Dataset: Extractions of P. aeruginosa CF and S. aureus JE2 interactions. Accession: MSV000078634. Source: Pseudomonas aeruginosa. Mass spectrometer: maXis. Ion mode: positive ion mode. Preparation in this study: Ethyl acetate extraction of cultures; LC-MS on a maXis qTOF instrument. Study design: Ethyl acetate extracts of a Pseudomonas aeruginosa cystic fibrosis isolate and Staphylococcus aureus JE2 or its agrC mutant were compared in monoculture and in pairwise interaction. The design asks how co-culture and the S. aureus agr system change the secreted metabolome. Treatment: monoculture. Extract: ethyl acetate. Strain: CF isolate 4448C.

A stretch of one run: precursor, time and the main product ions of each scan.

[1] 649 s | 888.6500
(888.6462 342)  (834.4069 80)  (829.6935 83)  (793.6561 71)  (761.6559 68)  (760.6621 88)  (754.6415 71)  (621.3848 114)  (615.2339 111)  (609.2491 95)  (599.7237 76)  (571.2627 79)  (550.5653 68)  (540.2300 183)  (539.2247 999)  (538.6032 69)  (475.0118 67)  (310.9005 73)  (200.9986 73)  (169.0430 62)  (167.8599 80)  (158.9712 83)

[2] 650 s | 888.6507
(888.6482 370)  (876.9438 37)  (815.1223 41)  (758.6544 39)  (680.1849 39)  (630.1879 38)  (621.4046 134)  (615.2236 68)  (614.2380 62)  (583.2094 39)  (571.2530 56)  (542.2193 42)  (540.2301 250)  (539.6956 50)  (539.2244 999)  (469.2257 41)  (456.7683 41)  (449.2199 37)  (447.8963 39)  (445.4734 38)  (432.9730 36)  (342.8585 36)

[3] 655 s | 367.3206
(367.3226 204)  (365.1925 35)  (365.1085 57)  (328.3301 51)  (326.3153 211)  (325.3097 999)  (309.1098 64)  (307.3069 75)  (298.1205 43)  (262.9009 42)  (238.2588 50)  (207.0737 42)  (184.8856 39)  (171.0987 48)  (166.0521 63)  (162.1437 53)  (157.1447 52)  (123.1141 65)  (120.9441 59)  (111.9596 47)  (101.0681 353)

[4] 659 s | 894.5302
(894.5319 389)  (891.8470 56)  (891.6609 102)  (890.6536 157)  (889.6462 95)  (746.1909 59)  (729.4218 53)  (616.2317 71)  (615.2299 100)  (572.5258 54)  (571.2623 113)  (571.2303 61)  (555.2168 59)  (541.2313 105)  (540.2292 451)  (539.2271 999)  (538.2228 86)  (538.1882 58)  (488.8310 52)  (415.7989 54)  (376.3023 58)  (369.9131 73)

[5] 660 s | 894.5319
(894.5305 280)  (891.6587 79)  (890.6622 297)  (889.6746 85)  (661.7704 57)  (617.5021 53)  (616.2291 59)  (615.2449 58)  (612.7191 54)  (570.3658 60)  (541.2267 121)  (540.2288 456)  (539.2233 999)  (539.0288 52)  (527.2098 63)  (512.0661 51)  (507.3750 56)  (488.8002 52)  (449.0427 53)  (392.9644 73)  (372.8741 59)  (187.0317 51)

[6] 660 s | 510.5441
(510.5412 999)  (508.5530 223)  (507.3526 83)  (507.2092 64)  (492.5294 106)  (484.4800 68)  (457.8578 64)  (376.9048 74)  (338.3582 76)  (337.8429 71)  (287.3064 132)  (284.3113 73)  (282.3098 73)  (281.2729 66)  (269.9339 78)  (259.2831 64)  (258.2703 73)  (255.2735 74)  (221.1141 79)  (183.2028 64)  (181.1076 81)  (158.9662 87)

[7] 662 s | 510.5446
(510.5445 999)  (508.8420 70)  (508.5633 149)  (507.8458 71)  (493.5245 114)  (492.5347 157)  (367.1545 75)  (329.2467 75)  (298.0689 67)  (296.3191 70)  (286.2988 64)  (282.7769 65)  (282.3096 118)  (275.7361 79)  (273.1874 65)  (258.2736 83)  (226.9527 67)  (218.8971 65)  (207.9682 98)  (171.0570 65)  (153.8242 68)  (144.0706 75)

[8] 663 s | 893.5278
(893.5285 429)  (890.6619 84)  (889.6497 88)  (841.1872 36)  (663.7789 36)  (623.3891 44)  (622.4022 44)  (621.4064 39)  (617.2400 46)  (616.2392 36)  (583.2243 70)  (583.1924 64)  (571.2400 45)  (570.2399 37)  (556.2189 47)  (543.2123 39)  (542.2141 43)  (541.2361 147)  (540.2285 537)  (539.2231 999)  (538.2094 60)  (226.9529 42)

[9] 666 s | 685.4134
(685.4130 999)  (641.2780 95)  (617.5417 89)  (610.2288 84)  (564.4605 116)  (551.3293 91)  (543.7523 88)  (503.2099 84)  (479.2374 82)  (466.5093 84)  (447.2298 84)  (438.8236 84)  (342.8511 86)  (311.1181 88)  (301.6981 103)  (297.2791 97)  (270.2708 99)  (233.1439 91)  (226.1379 86)  (216.9135 152)  (206.8819 82)  (169.0456 95)

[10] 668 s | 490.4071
(490.4003 999)  (488.4780 307)  (488.3090 321)  (486.8397 314)  (453.5031 264)  (432.2982 264)  (376.8778 264)  (365.1970 293)  (322.2923 314)  (313.1857 285)  (270.3101 293)  (252.1794 414)  (244.0880 300)  (242.2724 464)  (226.9677 271)  (226.9430 335)  (218.9109 471)  (216.9223 606)  (158.9537 278)  (122.0828 371)  (114.9337 400)  (99.9131 342)

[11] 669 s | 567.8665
(567.8692 999)  (565.8260 41)  (565.5941 55)  (496.9567 52)  (459.8445 52)  (455.3004 41)  (430.8937 58)  (423.7503 75)  (362.8979 44)  (359.8916 52)  (312.2882 43)  (311.2898 115)  (310.2972 41)  (308.2951 45)  (285.2993 63)  (284.2849 41)  (271.1812 44)  (268.2504 49)  (259.1453 43)  (249.9121 50)  (226.9481 69)  (158.9552 43)

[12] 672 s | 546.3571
(546.3541 999)  (544.5244 208)  (544.3574 114)  (543.3686 113)  (502.4601 67)  (467.2705 74)  (460.3953 61)  (431.2974 61)  (401.2495 82)  (377.8637 68)  (362.3159 64)  (346.1906 61)  (284.9061 67)  (269.2705 76)  (268.2563 83)  (262.8913 73)  (262.1689 153)  (256.9552 61)  (243.9356 64)  (241.1306 71)  (222.1333 59)  (205.0795 83)

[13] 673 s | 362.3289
(362.3283 999)  (360.3143 59)  (360.2223 130)  (342.8658 31)  (304.0256 32)  (273.8029 42)  (271.2336 36)  (247.1228 32)  (244.8878 37)  (226.9461 57)  (208.0371 38)  (207.0537 32)  (160.1050 34)  (153.8439 34)  (152.0487 32)  (137.0326 35)  (130.0642 37)  (115.1130 31)  (107.0797 41)  (100.0783 42)  (100.0325 37)  (98.0006 32)

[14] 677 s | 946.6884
(946.6942 999)  (944.2939 42)  (942.5619 75)  (925.7447 50)  (899.6323 46)  (881.1274 51)  (802.6186 59)  (770.6298 58)  (760.0639 53)  (682.4291 40)  (680.4478 41)  (679.4455 183)  (666.3658 63)  (570.7794 52)  (561.1866 46)  (554.8304 42)  (539.2737 62)  (397.0307 65)  (369.8786 51)  (296.2917 44)  (258.2650 44)  (158.9562 65)

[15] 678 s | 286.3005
(286.3025 999)  (284.2761 58)  (254.9302 109)  (243.8751 87)  (241.9162 103)  (206.1240 76)  (203.9524 89)  (197.1599 81)  (176.0623 136)  (146.1107 97)  (131.0033 118)

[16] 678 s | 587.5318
(587.5284 999)  (585.5552 34)  (585.4528 65)  (585.3787 50)  (585.1765 31)  (584.8636 40)  (573.3928 37)  (549.3419 30)  (480.3622 39)  (446.4023 35)  (365.1665 31)  (355.3338 35)  (305.1545 46)  (282.2617 29)  (267.9559 29)  (226.9377 55)  (223.1311 31)  (220.1888 35)  (219.1416 32)  (158.9625 54)  (139.0272 31)  (131.0625 41)

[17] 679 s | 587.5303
(587.5281 999)  (585.5250 26)  (585.4644 30)  (568.2478 20)  (544.3929 20)  (532.2806 26)  (424.8531 25)  (424.7916 20)  (402.2108 21)  (385.1593 19)  (374.2935 22)  (362.3273 22)  (338.3369 25)  (283.2456 21)  (281.3062 25)  (267.2104 22)  (249.8932 20)  (247.1854 25)  (221.1082 21)  (158.9537 21)  (133.0937 20)  (132.0441 19)

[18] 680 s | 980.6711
(980.6666 999)  (979.1586 48)  (976.6802 61)  (959.7272 59)  (891.7525 57)  (847.9659 48)  (846.9462 49)  (837.6121 90)  (778.2176 55)  (748.7102 57)  (741.6583 48)  (691.4272 70)  (677.4781 58)  (671.2348 52)  (616.5628 81)  (498.8975 61)  (447.0711 71)  (311.1532 48)  (233.1834 47)  (232.9950 59)  (133.0845 78)  (121.0580 48)

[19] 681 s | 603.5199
(603.5289 999)  (600.3916 90)  (587.0171 78)  (540.2355 74)  (536.4397 72)  (534.8552 82)  (522.5588 80)  (410.8221 90)  (401.9115 76)  (398.0545 84)  (394.3189 90)  (346.1721 98)  (322.3209 106)  (318.2320 90)  (284.2898 90)  (263.1219 78)  (250.0883 108)  (237.1511 86)  (219.0238 82)  (188.9036 82)  (178.1045 94)  (132.9904 72)

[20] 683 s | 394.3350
(394.3347 999)  (379.2953 42)  (374.3783 52)  (357.1482 65)  (349.6542 53)  (337.7990 70)  (329.2539 56)  (324.2318 52)  (323.2513 144)  (322.2419 152)  (245.7606 50)  (244.8909 50)  (158.9587 53)  (158.1993 72)  (152.1477 72)  (135.0918 57)  (135.0109 86)  (134.0910 240)  (133.0822 67)  (107.9816 76)  (60.9201 67)

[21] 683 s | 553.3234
(551.6170 202)  (551.3472 173)  (550.8649 111)  (550.6023 241)  (550.3671 119)  (499.2710 186)  (498.2676 280)  (497.2641 999)  (491.5145 82)  (486.9627 82)  (441.2046 93)  (419.9772 106)  (340.8309 82)  (311.2863 215)  (309.1273 82)  (299.3244 87)  (290.1674 91)  (271.2671 91)  (256.2505 128)  (215.1384 104)  (162.0094 95)  (145.0853 82)

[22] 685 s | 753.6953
(750.4640 97)  (712.3418 132)  (711.3597 341)  (710.3611 107)  (710.0349 83)  (709.3582 274)  (694.8383 100)  (693.3450 76)  (614.8146 81)  (478.8323 79)  (476.3097 106)  (389.3512 591)  (388.3426 999)  (381.1321 76)  (310.3778 76)  (302.9647 98)  (247.0133 74)  (244.1626 90)  (216.9182 76)  (215.9595 100)  (166.1547 76)  (148.9730 104)

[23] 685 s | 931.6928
(931.6888 549)  (929.6121 470)  (927.0167 490)  (914.6715 669)  (669.3867 609)  (649.4106 689)  (647.4169 999)  (621.3856 460)  (566.8112 460)  (565.5545 809)  (532.9375 509)  (426.4463 500)  (394.8012 480)  (369.2473 490)  (327.3189 559)  (310.3007 799)  (291.2296 529)  (243.9263 589)  (226.9467 500)  (157.0723 569)  (155.1104 490)  (122.9728 440)

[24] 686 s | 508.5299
(508.5290 999)  (506.5237 102)  (505.5189 98)  (505.5072 67)  (504.7916 76)  (492.5523 83)  (469.3206 50)  (393.9119 49)  (388.3437 77)  (385.3791 55)  (374.2820 49)  (337.6966 65)  (285.2810 72)  (282.3000 80)  (270.3133 78)  (268.2903 59)  (257.2552 57)  (256.2567 101)  (254.2774 84)  (241.0688 59)  (172.1050 72)  (144.0636 64)

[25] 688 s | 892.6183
(892.6259 999)  (890.0708 67)  (830.8348 62)  (824.6620 67)  (823.5194 83)  (770.9172 62)  (615.2078 77)  (604.4069 84)  (587.5194 96)  (571.2311 64)  (540.2308 92)  (539.2229 257)  (539.1536 77)  (539.1119 81)  (352.8022 65)  (298.9217 68)  (288.8704 64)  (281.8974 65)  (226.9408 69)  (216.9068 105)  (158.9590 120)  (90.9713 67)

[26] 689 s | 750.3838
(714.3849 83)  (712.3594 245)  (711.3554 411)  (710.3619 468)  (709.5418 87)  (709.3606 999)  (696.3133 119)  (694.3300 91)  (670.7038 85)  (647.7099 82)  (617.3538 106)  (572.0639 106)  (515.8833 91)  (456.2325 99)  (452.0294 104)  (447.8935 121)  (428.6644 129)  (391.0139 82)  (354.8425 83)  (353.0004 87)  (335.3454 106)  (113.1250 82)

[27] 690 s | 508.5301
(508.5269 999)  (506.5267 50)  (505.5141 88)  (493.8116 32)  (492.5293 64)  (481.4970 33)  (474.3181 32)  (436.5003 32)  (418.7953 35)  (340.8346 33)  (285.2878 47)  (284.2877 115)  (266.2710 33)  (258.2709 44)  (257.2615 35)  (256.3208 34)  (256.2533 158)  (254.2808 57)  (243.9294 35)  (144.0575 38)  (114.0541 42)  (102.0913 37)

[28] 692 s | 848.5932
(848.5958 999)  (779.8841 60)  (776.2312 61)  (588.5804 83)  (587.5224 97)  (583.2090 63)  (565.5517 132)  (565.5367 179)  (556.8317 60)  (541.3959 96)  (541.1101 60)  (527.2920 70)  (509.5581 60)  (508.5302 68)  (369.1020 59)  (327.3086 54)  (310.2993 150)  (299.2962 56)  (296.2506 58)  (249.9718 65)  (218.9177 63)  (111.0349 64)

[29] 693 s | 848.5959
(848.5911 999)  (829.0860 39)  (828.4958 40)  (774.7348 46)  (734.2135 37)  (733.4803 40)  (730.8522 41)  (709.8032 45)  (672.2252 39)  (593.6855 53)  (582.3309 73)  (566.5435 45)  (565.5500 115)  (558.7988 46)  (509.5412 53)  (447.2521 44)  (395.0701 41)  (321.2356 38)  (311.2936 59)  (310.3020 68)  (288.1929 55)  (243.9419 38)

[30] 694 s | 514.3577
(512.5518 527)  (512.2979 327)  (511.8045 239)  (511.5484 999)  (511.3107 322)  (493.5242 261)  (488.4527 244)  (466.5093 266)  (449.8993 250)  (409.2182 300)  (381.0078 322)  (380.9534 277)  (379.9184 327)  (377.8869 239)  (362.9223 533)  (311.9180 294)  (309.9817 294)  (255.2767 244)  (250.0033 288)  (244.0004 277)  (243.9294 416)  (226.9409 760)

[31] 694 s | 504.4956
(504.4973 999)  (502.4107 153)  (490.0331 156)  (485.3565 131)  (457.3810 164)  (456.9470 120)  (358.3011 268)  (326.3316 126)  (320.8520 153)  (312.3199 129)  (303.2765 145)  (302.7811 134)  (298.3095 126)  (284.2829 175)  (256.2585 320)  (255.2785 120)  (254.2676 172)  (244.1561 123)  (240.2568 148)  (186.1753 150)  (184.8904 129)  (133.0615 279)

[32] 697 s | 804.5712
(804.5732 999)  (762.2163 72)  (759.7018 63)  (749.6036 66)  (711.2074 70)  (670.8842 66)  (600.8516 70)  (587.5524 72)  (564.4634 94)  (564.2979 70)  (542.7688 77)  (537.3348 100)  (532.8594 72)  (516.3405 65)  (463.2909 72)  (430.8925 63)  (355.0300 67)  (320.1948 65)  (226.9398 117)  (158.9619 77)  (157.1796 77)  (133.0822 73)

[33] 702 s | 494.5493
(494.5506 999)  (492.5374 43)  (491.3468 28)  (474.3051 33)  (466.3073 28)  (431.3181 28)  (429.3281 41)  (411.8474 30)  (391.8960 28)  (300.2341 28)  (295.1314 35)  (284.3051 41)  (275.1812 28)  (271.3057 27)  (270.3012 76)  (268.2994 39)  (242.2757 36)  (226.9372 50)  (210.2101 32)  (205.0924 28)  (181.0940 28)  (158.9587 31)

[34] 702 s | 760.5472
(760.5465 999)  (758.5834 169)  (758.5064 114)  (757.5861 97)  (685.3802 97)  (625.8885 95)  (584.0696 106)  (573.8265 110)  (461.2882 110)  (460.6643 118)  (422.8495 128)  (421.8882 128)  (420.8914 140)  (398.7338 110)  (382.4013 106)  (341.3565 114)  (312.8758 104)  (234.8275 132)  (226.9388 160)  (216.9182 264)  (182.9496 95)  (158.9599 116)

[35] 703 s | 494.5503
(494.5496 999)  (492.4060 186)  (491.8587 42)  (488.4395 39)  (478.5236 35)  (294.1783 33)  (282.8840 32)  (270.3329 36)  (270.3035 47)  (250.1796 34)  (241.2651 49)  (236.1438 37)  (226.9463 47)  (222.1179 32)  (219.0414 32)  (193.0981 32)  (158.9587 39)  (133.0615 37)  (132.0784 48)  (130.0574 36)  (129.0538 32)  (118.1089 43)

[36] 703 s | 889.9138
(839.9177 65)  (781.3132 58)  (716.9352 59)  (696.7808 58)  (690.4489 75)  (615.1157 57)  (614.7899 55)  (550.7687 67)  (539.2518 68)  (539.2034 90)  (437.1667 61)  (383.3951 372)  (382.3912 999)  (380.8058 55)  (342.0629 66)  (322.8718 57)  (255.9162 65)  (243.9388 68)  (228.9480 61)  (226.9523 140)  (208.8762 66)  (108.8458 63)

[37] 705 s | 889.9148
(887.5402 86)  (853.8878 69)  (826.5893 66)  (825.8627 86)  (758.6873 67)  (750.7849 64)  (668.9422 61)  (616.2219 63)  (610.2239 83)  (547.0569 67)  (540.2263 61)  (539.2237 118)  (414.8660 67)  (385.4025 111)  (384.3868 76)  (383.3992 496)  (382.3930 999)  (352.8471 63)  (323.9093 73)  (294.9229 61)  (226.9446 152)  (191.1093 63)

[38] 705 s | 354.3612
(354.3611 999)  (352.2529 50)  (352.2053 35)  (329.0337 52)  (312.1194 50)  (295.0528 60)  (289.8420 54)  (288.9448 65)  (287.9207 51)  (242.8427 68)  (242.1454 75)  (226.9499 102)  (218.9207 68)  (217.0987 51)  (216.9204 104)  (209.8294 91)  (183.2216 62)  (158.9482 60)  (118.8390 52)  (102.0873 64)  (73.9046 71)

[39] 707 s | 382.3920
(382.3911 999)  (380.8718 60)  (380.3768 288)  (365.4024 46)  (364.3561 55)  (363.3494 193)  (362.9450 51)  (345.3387 95)  (338.8900 53)  (293.2744 48)  (283.1853 56)  (251.1280 56)  (205.9725 56)  (170.1446 59)  (158.1472 50)  (149.1273 59)  (145.9183 49)  (144.1375 51)  (140.1441 62)  (114.0860 50)  (106.9109 54)  (99.9808 46)

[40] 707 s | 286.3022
(286.3003 999)  (284.3269 106)  (284.2896 45)  (234.0534 42)  (233.7734 45)  (216.9082 43)  (212.1160 36)  (188.0702 47)  (166.2060 58)  (157.0399 40)  (137.0816 45)  (133.0661 52)  (127.9821 40)  (119.1234 52)  (101.9667 53)  (57.9224 48)

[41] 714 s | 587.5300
(587.5330 999)  (585.4594 64)  (585.3240 53)  (584.8602 48)  (584.3006 40)  (552.1895 44)  (544.3790 40)  (542.9450 41)  (538.9133 40)  (438.4610 45)  (385.1564 39)  (382.9059 47)  (370.8362 36)  (324.3500 39)  (302.7742 38)  (258.0219 51)  (247.1228 42)  (230.0424 43)  (226.9354 44)  (202.2477 46)  (186.9909 44)  (158.9576 94)

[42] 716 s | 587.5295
(587.5294 999)  (585.5674 51)  (585.3016 45)  (585.0609 46)  (584.3246 49)  (519.2520 48)  (496.3978 47)  (492.8214 56)  (453.2404 52)  (435.3949 45)  (432.0169 48)  (322.9393 45)  (313.0730 56)  (302.1200 52)  (283.2657 56)  (281.8940 49)  (252.1825 62)  (246.1383 45)  (235.1142 52)  (158.9615 51)  (133.0615 59)  (90.9732 49)

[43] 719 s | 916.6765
(916.6791 999)  (913.5531 66)  (901.5375 58)  (876.2897 64)  (845.2095 62)  (833.8953 65)  (738.6910 59)  (692.8223 58)  (639.4749 105)  (639.2411 77)  (638.2516 74)  (623.2574 57)  (622.3959 188)  (621.4050 232)  (621.2441 122)  (589.2292 61)  (560.9886 55)  (435.7812 99)  (352.8893 77)  (233.0771 57)  (226.9449 113)  (217.9147 53)

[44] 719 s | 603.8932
(603.8959 999)  (601.1917 109)  (600.8599 158)  (594.0298 119)  (527.4062 109)  (508.5281 149)  (492.2737 107)  (456.2580 121)  (447.8879 107)  (446.2635 112)  (446.2341 121)  (389.2018 240)  (384.8010 126)  (362.9239 112)  (326.3352 107)  (311.2831 119)  (284.2892 182)  (282.2993 112)  (226.9408 172)  (216.9142 140)  (165.1147 116)  (159.2072 107)

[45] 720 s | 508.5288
(508.5305 999)  (506.5205 36)  (506.4894 39)  (505.5060 25)  (492.5417 27)  (312.3149 46)  (299.3141 25)  (288.3294 24)  (286.3026 34)  (284.2853 107)  (282.3097 96)  (280.1891 24)  (270.2937 26)  (268.2872 28)  (261.1677 25)  (257.2574 34)  (256.2551 160)  (254.2744 43)  (241.8977 23)  (240.2612 35)  (216.9159 32)  (158.9512 34)

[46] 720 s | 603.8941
(603.8958 999)  (601.5109 87)  (597.5518 79)  (593.9086 77)  (536.2968 85)  (516.7380 85)  (465.1949 77)  (456.7428 81)  (445.2661 203)  (390.2115 102)  (389.1978 89)  (337.3236 81)  (267.2722 90)  (260.7368 102)  (260.1587 110)  (239.0798 93)  (226.9362 84)  (186.1183 92)  (169.0792 76)  (165.0892 81)  (158.9612 121)  (134.9970 82)

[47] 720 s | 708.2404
(708.2420 694)  (705.4440 69)  (671.2009 159)  (670.2040 112)  (669.2129 651)  (668.2187 212)  (667.7245 84)  (667.2155 999)  (653.1812 206)  (652.1797 159)  (651.1905 234)  (611.1788 63)  (435.1047 85)  (434.1100 70)  (433.1073 168)  (430.9097 83)  (416.1026 81)  (399.1081 63)  (336.0455 71)  (333.0624 105)  (317.0565 66)  (226.9479 62)

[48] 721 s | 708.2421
(708.2432 456)  (685.2418 59)  (671.1968 97)  (670.2178 170)  (669.2081 561)  (668.2228 270)  (667.7276 65)  (667.2165 999)  (654.1987 61)  (653.1804 224)  (652.1896 105)  (651.1823 331)  (435.1045 65)  (433.1041 103)  (385.0680 112)  (383.0712 100)  (335.0572 62)  (333.0606 144)  (333.0308 72)  (315.0459 91)  (299.0127 76)  (226.9410 73)

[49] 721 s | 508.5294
(508.5298 999)  (506.5115 47)  (506.4099 29)  (505.3999 45)  (493.5659 33)  (492.5307 59)  (464.5160 41)  (429.4065 29)  (361.1235 31)  (301.8882 29)  (284.2864 48)  (282.3055 82)  (279.8028 29)  (257.2589 41)  (256.2542 86)  (242.2761 27)  (241.1213 29)  (225.1723 28)  (216.1467 28)  (166.0983 29)  (116.0988 30)  (112.1112 29)

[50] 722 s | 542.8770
(542.8799 999)  (540.8397 85)  (540.5579 82)  (540.4622 79)  (540.3511 85)  (539.5653 204)  (522.5816 72)  (514.1624 72)  (512.3138 76)  (480.7155 72)  (475.1290 82)  (461.5618 88)  (455.6758 82)  (404.9777 77)  (336.9217 97)  (319.0029 80)  (312.2847 84)  (270.9616 84)  (200.9365 80)  (191.1065 69)  (146.1131 87)  (109.0972 82)

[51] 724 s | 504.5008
(504.4968 999)  (502.3333 252)  (501.5237 258)  (501.3223 216)  (441.3203 206)  (437.2199 206)  (426.6682 232)  (369.9820 258)  (301.8917 211)  (298.9767 196)  (268.2857 216)  (257.0602 216)  (256.2483 500)  (244.9423 247)  (241.0626 242)  (240.0686 216)  (234.1235 216)  (226.9437 258)  (158.9587 216)  (118.0711 201)  (117.0708 242)  (96.9650 211)

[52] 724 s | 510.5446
(510.5439 656)  (508.8149 35)  (508.5291 999)  (508.4357 50)  (508.3500 40)  (507.5185 60)  (492.5302 81)  (489.0246 37)  (480.3316 39)  (354.6588 39)  (343.7951 37)  (298.2682 42)  (286.2920 51)  (285.2914 37)  (284.2910 141)  (270.3118 37)  (256.2504 64)  (255.2789 81)  (254.2759 59)  (239.9700 45)  (221.8842 45)  (140.9581 38)

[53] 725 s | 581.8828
(581.8824 999)  (578.5967 87)  (578.5618 110)  (578.4077 67)  (526.2961 72)  (511.3052 67)  (492.5391 72)  (447.8752 80)  (440.1922 65)  (434.2329 67)  (423.7438 111)  (400.7552 67)  (322.2780 72)  (321.2320 69)  (299.3003 71)  (256.2555 118)  (226.9447 135)  (158.9563 65)  (140.9676 65)  (122.0959 84)  (93.0674 67)  (90.9694 71)

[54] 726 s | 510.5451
(510.5440 796)  (508.5302 999)  (504.6754 55)  (493.5287 77)  (479.5032 51)  (465.5297 52)  (461.2369 57)  (343.7361 51)  (286.2886 65)  (284.3252 49)  (284.2825 115)  (284.2212 55)  (283.3161 88)  (282.3066 91)  (282.2584 54)  (269.8619 48)  (268.2949 53)  (256.2504 127)  (254.2735 88)  (240.2564 57)  (226.9449 77)  (102.0873 55)

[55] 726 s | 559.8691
(559.8701 999)  (557.3193 89)  (556.3456 98)  (549.8956 106)  (549.3823 119)  (547.7508 125)  (422.8608 153)  (420.8657 147)  (401.2514 104)  (354.8800 121)  (352.8951 130)  (297.2963 89)  (271.2795 115)  (267.2596 96)  (227.9493 164)  (226.9479 119)  (218.9130 147)  (162.0525 91)  (138.0760 96)  (136.1116 111)  (134.9993 85)  (107.9589 102)

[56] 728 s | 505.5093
(505.5046 999)  (502.1969 380)  (494.7364 462)  (452.2833 413)  (395.7231 446)  (368.2384 338)  (358.2963 338)  (353.8984 363)  (344.4265 347)  (284.3062 454)  (284.2711 380)  (270.3100 421)  (256.2570 471)  (240.2637 380)  (235.1264 347)  (226.9389 355)  (221.1052 330)  (219.9732 371)  (216.8994 413)  (156.1284 380)  (135.9885 330)  (117.0708 363)

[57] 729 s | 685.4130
(685.4145 999)  (683.1104 68)  (620.5480 61)  (587.4222 58)  (466.9651 58)  (424.2339 61)  (420.8709 96)  (415.1944 92)  (392.9960 67)  (350.2201 62)  (332.8280 71)  (298.9079 79)  (293.0188 61)  (287.1580 57)  (262.8590 65)  (226.9453 65)  (216.9230 81)  (200.9450 81)  (186.1699 71)  (185.8821 64)  (158.9558 125)  (147.1133 64)

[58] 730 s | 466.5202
(466.5211 999)  (464.5383 57)  (464.2424 49)  (463.2823 56)  (462.1949 50)  (446.4107 69)  (436.4650 46)  (416.0708 56)  (372.2325 49)  (350.8722 60)  (341.1469 48)  (338.3626 43)  (333.9509 47)  (296.3328 44)  (270.3068 43)  (270.1661 51)  (240.7908 72)  (226.9481 48)  (226.2517 53)  (214.2402 45)  (184.9038 52)  (122.0938 62)

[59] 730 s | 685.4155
(685.4163 999)  (683.4399 131)  (683.3913 73)  (680.7872 83)  (677.8926 75)  (569.2208 87)  (562.2621 85)  (547.3503 75)  (521.2494 106)  (480.8198 82)  (479.3115 75)  (478.8323 78)  (459.0127 71)  (458.7952 82)  (450.7651 90)  (410.8302 75)  (389.2489 76)  (259.1132 83)  (226.9424 177)  (217.9294 76)  (216.9120 144)  (215.9478 76)

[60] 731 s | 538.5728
(538.5721 999)  (536.5773 988)  (536.3060 191)  (535.5439 146)  (520.5654 292)  (508.5233 146)  (482.3621 146)  (409.9512 161)  (406.0437 146)  (403.0055 180)  (399.8792 157)  (366.4074 165)  (365.3415 150)  (364.3151 176)  (364.2202 150)  (339.3737 161)  (326.2346 172)  (289.8997 153)  (270.9714 198)  (270.2773 165)  (226.9458 303)  (107.9630 191)

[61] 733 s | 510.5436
(510.5454 999)  (508.5297 622)  (507.3033 73)  (493.5305 214)  (492.5286 115)  (425.4399 65)  (371.1773 64)  (344.8366 64)  (334.8389 67)  (286.2851 60)  (282.3012 118)  (266.0502 66)  (254.2762 130)  (232.9738 65)  (227.1477 60)  (226.9445 132)  (218.9148 69)  (210.1034 64)  (206.7931 61)  (205.9326 73)  (172.9625 67)  (158.9594 71)

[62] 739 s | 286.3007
(286.3015 999)  (284.3285 46)  (284.2884 64)  (240.2228 72)  (216.9243 49)  (211.0564 57)  (188.0702 67)  (187.0807 74)  (182.1483 57)  (180.1313 60)  (175.0523 84)  (149.0143 55)  (146.0650 61)

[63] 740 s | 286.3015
(286.3000 999)  (284.3199 91)  (284.2845 189)  (284.2447 50)  (284.1105 39)  (266.2807 51)  (260.9817 34)  (258.2713 39)  (256.8436 42)  (230.1089 62)  (221.9139 41)  (218.9110 65)  (218.0293 49)  (217.1163 40)  (200.1023 55)  (188.0565 50)  (187.0807 49)  (186.0504 42)  (172.0502 55)  (158.1167 42)  (156.9850 39)  (98.0617 69)
